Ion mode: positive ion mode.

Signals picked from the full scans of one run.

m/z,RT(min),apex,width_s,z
790.555,5.98,3.9e3,66,-
568.334,5.99,5.8e3,3,1
215.921,5.99,2.0e3,3,-
313.236,6.00,2.4e3,10,-
473.196,6.00,2.0e3,3,-
188.918,6.01,1.0e4,1,-
345.882,6.01,7.3e3,2,-
273.955,6.01,6.0e3,40,-
319.193,6.01,4.4e3,1,-
77.039,6.01,3.2e3,1,-
147.089,6.01,2.3e3,2,-
504.307,6.02,3.1e3,7,-
216.083,6.02,2.0e3,4,-
542.322,6.02,1.4e4,3,1
604.291,6.02,9.7e3,3,1
321.624,6.02,5.9e3,4,2
591.483,6.02,4.0e3,3,1
271.656,6.02,3.5e3,3,2
621.283,6.02,3.1e3,3,1
569.501,6.02,2.8e3,4,1
313.635,6.02,2.4e3,3,2
575.504,6.02,2.1e3,4,-
628.292,6.02,2.1e3,3,-
327.075,6.03,4.8e3,4,-
566.323,6.03,3.4e3,3,1
520.575,6.03,3.2e3,2,-
292.149,6.03,3.1e3,4,-
414.756,6.03,2.3e3,85,-
231.910,6.03,5.0e3,4,-
437.190,6.03,3.1e3,27,1
236.999,6.04,2.7e3,10,-
436.284,6.04,2.2e3,5,-
272.936,6.05,8.4e3,3,-
289.153,6.07,4.5e3,3,-
354.288,6.07,2.9e3,3,-
511.159,6.07,2.1e3,15,-
231.907,6.07,5.4e3,19,-
370.355,6.07,4.1e3,66,-
267.169,6.07,2.0e3,3,-
219.899,6.08,2.8e3,7,-
359.242,6.09,2.5e3,15,-
261.110,6.09,3.2e3,6,-
229.942,6.09,2.2e3,14,-
247.891,6.10,2.0e3,22,-
266.247,6.10,2.6e3,4,-
606.553,6.11,2.7e3,20,-
788.611,6.11,2.7e3,9,-
448.340,6.12,6.3e3,3,1
386.327,6.12,3.0e3,3,1
279.096,6.12,7.2e3,3,-
231.910,6.12,5.3e3,5,-
235.169,6.12,2.8e3,3,-
508.340,6.13,4.7e3,3,1
126.989,6.13,4.3e3,61,-
223.990,6.13,2.1e3,13,-
233.077,6.13,2.0e3,19,-
272.933,6.14,8.4e3,15,-
475.412,6.14,2.2e3,5,1
219.896,6.14,2.7e3,11,-
365.135,6.14,2.5e3,3,1
202.015,6.15,2.0e3,5,-
454.291,6.15,5.0e3,3,1
313.274,6.15,4.0e3,3,1
603.529,6.16,3.5e3,4,-
570.355,6.16,2.6e3,3,1
462.298,6.17,5.7e3,3,1
276.650,6.17,2.6e3,3,-
286.314,6.17,2.1e3,2,-
580.291,6.17,9.3e3,3,1
268.147,6.17,6.3e3,3,-
309.625,6.17,5.4e3,3,2
301.634,6.17,2.1e3,3,-
597.282,6.18,3.5e3,3,1
788.618,6.18,2.8e3,6,-
236.999,6.18,2.6e3,4,-
257.975,6.20,3.3e3,3,-
502.293,6.20,3.5e3,2,1
339.289,6.21,1.3e4,5,1
475.215,6.21,3.1e3,5,1
522.354,6.21,4.0e3,6,-
522.359,6.22,4.0e3,3,-
259.631,6.22,3.5e3,5,2
502.288,6.22,3.4e3,5,1
215.924,6.22,2.2e3,6,-
322.268,6.22,2.1e3,3,-
245.914,6.23,2.1e3,4,-
231.910,6.23,4.8e3,4,-
504.308,6.24,3.0e3,3,-
282.903,6.24,4.9e3,12,-
257.979,6.24,3.6e3,5,-
236.999,6.25,2.7e3,6,-
796.540,6.25,1.2e4,3,1
332.333,6.25,3.5e3,3,1
801.494,6.25,2.2e3,3,1
292.657,6.26,3.4e3,3,-
344.873,6.26,2.6e3,3,-
217.104,6.26,4.5e3,29,-
229.142,6.26,3.1e3,5,-
788.610,6.26,2.5e3,4,1
266.935,6.26,2.3e3,3,-
